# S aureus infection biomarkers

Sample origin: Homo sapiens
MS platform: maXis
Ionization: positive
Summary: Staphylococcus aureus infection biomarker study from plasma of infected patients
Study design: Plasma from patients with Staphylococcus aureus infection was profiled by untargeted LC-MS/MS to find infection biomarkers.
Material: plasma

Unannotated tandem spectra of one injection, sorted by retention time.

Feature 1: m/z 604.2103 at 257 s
MAJOR: 526.2237. MODERATE: 223.0675 / 328.1252 / 373.1468 / 445.1635 / 527.2269 / 604.2043. MINOR: 160.0439 / 165.0662 / 184.0722 / 197.0888 / 240.0993 / 254.0594 / 297.1303 / 320.0965 / 326.1463 / 329.1280 / 356.1177 / 391.0997 / 446.1711 / 494.2031 / 560.2119.

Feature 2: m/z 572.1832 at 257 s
MAJOR: 207.0640. MODERATE: 303.1226 / 321.1325 / 352.1203. MINOR: 143.0854 / 165.0579 / 166.0649 / 208.0666 / 275.1353 / 288.1623 / 294.0274 / 335.1569 / 351.1168 / 370.1195 / 385.9932 / 391.1035 / 430.0064 / 430.1089.

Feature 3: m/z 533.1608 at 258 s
MAJOR: 357.1295. MODERATE: 229.0480 / 358.1361. MINOR: 197.0770 / 359.1353.

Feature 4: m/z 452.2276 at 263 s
MAJOR: 194.0816 / 203.0902 / 322.1618 / 396.1685 / 452.2258. MODERATE: 120.0800 / 134.0573 / 135.0652 / 136.0731 / 146.0590 / 204.0063 / 204.0917 / 220.0962 / 229.1093 / 245.1377 / 259.1512 / 350.1583. MINOR: 118.0669 / 148.0769 / 166.0482 / 195.0806 / 397.1667.

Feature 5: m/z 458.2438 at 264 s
MAJOR: 300.1498 / 344.1418. MODERATE: 106.0653 / 160.0423 / 201.0701 / 220.0762 / 257.1078 / 259.0707 / 285.1234 / 333.0972 / 458.2454. MINOR: 99.0913 / 115.0861 / 173.0705 / 213.0641 / 229.0730 / 237.1082 / 261.1022 / 278.1327 / 305.1064 / 345.1397 / 440.2495.

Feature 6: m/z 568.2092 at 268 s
MAJOR: 143.0800 / 160.0412. MODERATE: 106.0617 / 132.0423 / 161.0447 / 201.0630 / 259.0741 / 333.0842 / 334.0938. MINOR: 114.0371 / 144.0806 / 162.0422 / 173.0778 / 184.0702 / 202.0645 / 207.0750 / 213.0611 / 214.0647 / 243.0681 / 261.0703 / 287.0795 / 335.0795.

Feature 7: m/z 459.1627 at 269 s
MAJOR: 106.0641 / 115.0845 / 160.0416 / 201.0645 / 259.0682 / 261.1054 / 333.0877. MODERATE: 99.0909 / 114.0364 / 128.0540 / 147.0901 / 173.0708 / 175.0848 / 177.0732 / 178.0845 / 200.0354 / 213.0659 / 217.0638 / 220.0794 / 223.1061 / 237.1057 / 304.1172.

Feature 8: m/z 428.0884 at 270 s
MAJOR: 182.0240. MODERATE: 199.0467. MINOR: 104.0494 / 160.0390 / 183.0251 / 184.0177 / 201.0411 / 238.9593 / 254.0523 / 298.1134 / 325.0107 / 352.1172 / 352.1375.

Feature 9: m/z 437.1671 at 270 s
MAJOR: 332.1400. MODERATE: 114.0375 / 115.0839 / 160.0436 / 231.0549 / 314.1305 / 333.1404. MINOR: 99.0889 / 100.0748 / 106.0635 / 107.0685 / 146.0617 / 173.0700 / 201.0637 / 255.1130 / 256.1144 / 259.0679 / 275.0798 / 315.1317 / 357.1380 / 387.1456 / 389.1613.

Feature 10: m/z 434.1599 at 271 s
MAJOR: 332.1396. MODERATE: 106.0631 / 115.0858 / 160.0412 / 314.1275 / 333.1434. MINOR: 99.0901 / 100.0740 / 114.0352 / 173.0680 / 201.0640 / 213.0618 / 231.0555 / 255.1123 / 259.0713 / 315.1318 / 333.0938 / 389.1636.

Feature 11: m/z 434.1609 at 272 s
MAJOR: 332.1393. MODERATE: 106.0635 / 115.0853 / 160.0411 / 314.1284 / 333.1423. MINOR: 99.0906 / 100.0743 / 114.0363 / 173.0671 / 201.0626 / 213.0637 / 231.0558 / 255.1113 / 259.0709 / 315.1318 / 387.1470 / 389.1599.

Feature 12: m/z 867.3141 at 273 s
MAJOR: 332.1401. MODERATE: 106.0643 / 255.1117 / 333.1440 / 487.1859 / 548.1910 / 823.3265 / 824.3279. MINOR: 333.0862 / 389.1613 / 470.2169 / 488.1882 / 504.2052 / 522.2172 / 585.2609 / 603.2624 / 664.2759 / 665.2973 / 681.2489 / 682.2510 / 707.2311 / 795.3307.

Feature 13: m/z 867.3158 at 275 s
MAJOR: 332.1401. MODERATE: 106.0642 / 255.1128 / 333.1427 / 487.1780 / 522.2129 / 548.1964 / 681.2480 / 823.3326 / 824.3236. MINOR: 217.0627 / 333.0916 / 470.2093 / 504.2073 / 585.2646 / 603.2794 / 629.2589 / 663.2426 / 682.2432 / 707.2346 / 795.3289 / 805.3143.

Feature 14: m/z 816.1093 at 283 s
MAJOR: 120.0793 / 207.1113. MODERATE: 129.1022 / 136.0779 / 159.0905 / 184.0710 / 187.0689 / 201.0853 / 235.1038 / 244.0922 / 267.1484 / 295.1403. MINOR: 130.0635 / 157.1320 / 173.1296 / 182.0791 / 199.0724 / 208.1175 / 226.1181 / 227.1079 / 233.1655 / 316.1351.

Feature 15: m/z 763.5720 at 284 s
MAJOR: 120.0790. MODERATE: 110.0712 / 129.0997 / 136.0741 / 159.0883 / 207.1096 / 267.1468 / 310.1725. MINOR: 121.0808 / 130.0660 / 133.0644 / 141.0656 / 165.0562 / 199.1102 / 201.0842 / 226.1209 / 235.1070 / 268.1463 / 295.1374 / 315.1262 / 355.2002 / 382.1776.

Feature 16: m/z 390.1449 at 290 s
MAJOR: 390.1442. MODERATE: 372.1364. MINOR: 187.0653 / 230.0462 / 231.0540 / 233.0627 / 234.0533 / 236.0504 / 243.0576 / 244.0693 / 249.0640 / 251.1079 / 261.0673 / 262.0774 / 270.0654 / 274.9180 / 275.1016 / 294.0695 / 315.1041 / 316.0675 / 331.0955 / 373.1340.

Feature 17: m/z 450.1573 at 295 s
MAJOR: 143.0790. MODERATE: 304.1097. MINOR: 106.0644 / 114.0359 / 115.0482 / 128.0496 / 144.0863 / 160.0420 / 177.0726 / 200.0352 / 201.0674 / 213.0633 / 255.1114 / 259.0698 / 261.1042 / 305.1155 / 333.0892.

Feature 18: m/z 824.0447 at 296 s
MAJOR: 207.1117. MODERATE: 110.0697 / 120.0786 / 129.1009 / 159.0893 / 208.1144 / 235.1067. MINOR: 130.0642 / 136.0732 / 155.0811 / 162.0903 / 173.0881 / 187.0705 / 233.1692 / 244.0898 / 267.1430 / 310.1723 / 315.1257 / 355.1963 / 364.1656 / 382.1786 / 536.2808.

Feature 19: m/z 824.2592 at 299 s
MAJOR: 120.0795 / 207.1106. MODERATE: 129.1001 / 136.0740 / 159.0894 / 208.1131 / 235.1054. MINOR: 84.0802 / 110.0699 / 130.0606 / 155.0823 / 162.0908 / 173.0876 / 187.0691 / 199.1067 / 227.1014 / 233.1616 / 244.0915 / 310.1746 / 355.1956 / 364.1622 / 382.1731.

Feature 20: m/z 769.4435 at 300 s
MAJOR: 120.0796 / 207.1122. MODERATE: 129.1014 / 159.0893 / 208.1161 / 235.1066. MINOR: 102.0517 / 110.0695 / 121.0855 / 130.0620 / 132.0782 / 136.0745 / 162.0909 / 173.0901 / 187.0736 / 201.0858 / 217.0941 / 227.1034 / 244.0943 / 310.1747 / 315.1263 / 355.1965.

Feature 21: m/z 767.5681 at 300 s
MAJOR: 120.0793 / 207.1122. MODERATE: 110.0702 / 129.1006 / 136.0741 / 159.0904 / 235.1049. MINOR: 115.0854 / 121.0820 / 130.0629 / 144.0803 / 162.0893 / 173.0898 / 187.0732 / 199.1075 / 201.0878 / 208.1173 / 227.1008 / 310.1778 / 315.1276 / 355.1946 / 382.1747.

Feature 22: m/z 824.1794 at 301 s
MAJOR: 120.0793 / 207.1117. MODERATE: 159.0901 / 235.1059. MINOR: 110.0695 / 129.1021 / 130.0631 / 136.0721 / 144.0800 / 162.0901 / 165.0533 / 173.1260 / 187.0672 / 199.1096 / 208.1122 / 227.1021 / 233.1656 / 236.1055 / 244.0928 / 310.1781 / 355.1949 / 382.1739.

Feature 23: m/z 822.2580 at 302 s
MAJOR: 120.0796 / 207.1111. MODERATE: 110.0704 / 129.0999 / 159.0894 / 208.1140 / 235.1050. MINOR: 84.0786 / 86.0962 / 121.0829 / 130.0636 / 136.0763 / 162.0888 / 165.0515 / 227.0994 / 233.1660 / 244.0916 / 310.1777 / 315.1244 / 355.1965 / 364.1654 / 382.1711.

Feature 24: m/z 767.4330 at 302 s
MAJOR: 120.0790 / 207.1090. MODERATE: 110.0692 / 129.1014 / 136.0757 / 159.0890 / 208.1134 / 235.1051. MINOR: 115.0851 / 130.0646 / 133.0595 / 155.0822 / 162.0897 / 165.0513 / 167.0879 / 187.0717 / 226.1170 / 233.1601 / 244.0900 / 310.1703 / 364.1625 / 382.1656.

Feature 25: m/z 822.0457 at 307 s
MAJOR: 120.0774 / 207.1114. MODERATE: 110.0692 / 129.1004 / 136.0721 / 159.0874 / 235.1080. MINOR: 121.0803 / 130.0627 / 144.0773 / 165.0470 / 173.0878 / 187.0662 / 201.0897 / 201.1189 / 208.1157 / 227.0972 / 233.1615 / 310.1738 / 315.1279 / 364.1666 / 382.1769.

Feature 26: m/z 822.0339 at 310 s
MAJOR: 120.0798 / 207.1103. MODERATE: 129.1003 / 136.0759 / 159.0906 / 235.1076. MINOR: 84.0418 / 110.0715 / 121.0838 / 130.0616 / 133.0606 / 162.0904 / 199.1079 / 208.1113 / 227.0724 / 227.1002 / 236.1094 / 240.1272 / 244.0942 / 310.1751 / 382.1753 / 536.2836.

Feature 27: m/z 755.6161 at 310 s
MAJOR: 184.0705. MINOR: 120.0790 / 130.0578 / 141.0623 / 159.0901 / 187.1084 / 198.0869 / 207.1115 / 240.1406 / 355.1034 / 385.3412.

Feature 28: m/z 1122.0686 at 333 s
MAJOR: 416.2125. MODERATE: 120.0799 / 129.0993 / 136.0746 / 147.0751 / 230.1107 / 248.1230 / 270.1448 / 398.2059 / 417.2158 / 440.2148. MINOR: 130.0476 / 169.0966 / 173.1250 / 201.1240 / 216.0974 / 234.1192 / 269.1238 / 311.1421 / 376.1837 / 379.1658 / 702.3489.

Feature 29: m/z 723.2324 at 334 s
MAJOR: 408.2000 / 721.2358 / 723.2396. MODERATE: 120.0765 / 130.0614 / 159.0895 / 207.1101 / 256.0011 / 258.0026 / 392.2064 / 402.2264 / 409.2028 / 430.2203 / 448.2307 / 466.2420. MINOR: 200.1076 / 235.1079 / 351.1425 / 390.1910 / 467.2403 / 703.2256 / 705.2484.

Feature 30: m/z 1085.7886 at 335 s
MAJOR: 120.0789 / 136.0741 / 288.1544 / 416.2118. MODERATE: 129.1022 / 169.0956 / 201.1218 / 216.0961 / 229.1186 / 230.1120 / 248.1220 / 270.1466 / 289.1595 / 383.1917 / 398.2007 / 417.2138 / 440.2144. MINOR: 159.0766 / 212.1032 / 223.1097 / 287.1295 / 628.3275.
